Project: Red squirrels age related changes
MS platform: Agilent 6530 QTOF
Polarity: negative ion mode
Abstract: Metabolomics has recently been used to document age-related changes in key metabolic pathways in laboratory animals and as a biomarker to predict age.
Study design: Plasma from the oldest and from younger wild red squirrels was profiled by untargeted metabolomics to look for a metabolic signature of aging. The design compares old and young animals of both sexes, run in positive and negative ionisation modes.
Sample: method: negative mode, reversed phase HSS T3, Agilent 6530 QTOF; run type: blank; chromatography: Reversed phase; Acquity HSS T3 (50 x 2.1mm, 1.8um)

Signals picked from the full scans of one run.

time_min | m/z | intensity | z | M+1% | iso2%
0.52 | 746.813 | 4.3e3 | - | - | -
0.52 | 276.956 | 3.8e3 | - | - | -
0.52 | 246.960 | 2.5e3 | - | - | -
0.52 | 700.834 | 1.6e3 | - | - | -
0.53 | 638.834 | 6.5e3 | - | - | -
0.53 | 556.878 | 5.5e3 | - | - | -
0.53 | 804.820 | 3.6e3 | - | - | -
0.53 | 584.882 | 3.4e3 | - | - | -
0.53 | 454.927 | 3.0e3 | - | - | -
0.53 | 754.823 | 2.6e3 | 1 | 63 | -
0.53 | 686.836 | 2.3e3 | - | - | -
0.53 | 753.825 | 2.3e3 | - | - | -
0.54 | 690.842 | 7.6e3 | - | - | -
0.54 | 706.825 | 4.4e3 | - | - | -
0.54 | 630.874 | 3.4e3 | - | - | -
0.54 | 728.821 | 3.1e3 | - | - | -
0.54 | 692.846 | 2.6e3 | - | - | -
0.54 | 910.796 | 2.6e3 | - | - | -
0.54 | 895.804 | 2.2e3 | - | - | -
0.55 | 712.835 | 7.9e3 | - | - | -
0.55 | 802.817 | 6.8e3 | - | - | -
0.55 | 394.892 | 6.0e3 | - | - | -
0.55 | 462.879 | 5.6e3 | - | - | -
0.55 | 848.812 | 4.9e3 | 1 | 42 | -
0.55 | 796.808 | 3.7e3 | - | - | -
0.55 | 828.820 | 2.4e3 | - | - | -
0.55 | 896.810 | 2.2e3 | - | - | -
0.56 | 734.829 | 7.9e3 | - | - | -
0.56 | 620.844 | 6.6e3 | - | - | -
0.56 | 876.804 | 5.3e3 | - | - | -
0.56 | 870.805 | 5.1e3 | - | - | -
0.56 | 128.959 | 5.1e3 | - | - | -
0.56 | 938.792 | 4.4e3 | - | - | -
0.56 | 756.821 | 4.0e3 | - | - | -
0.56 | 960.779 | 2.8e3 | - | - | -
0.57 | 504.870 | 4.1e3 | - | - | -
0.57 | 436.876 | 3.7e3 | - | - | -
0.57 | 640.843 | 3.6e3 | - | - | -
0.57 | 351.017 | 8.2e3 | - | - | -
0.57 | 414.985 | 6.9e3 | - | - | -
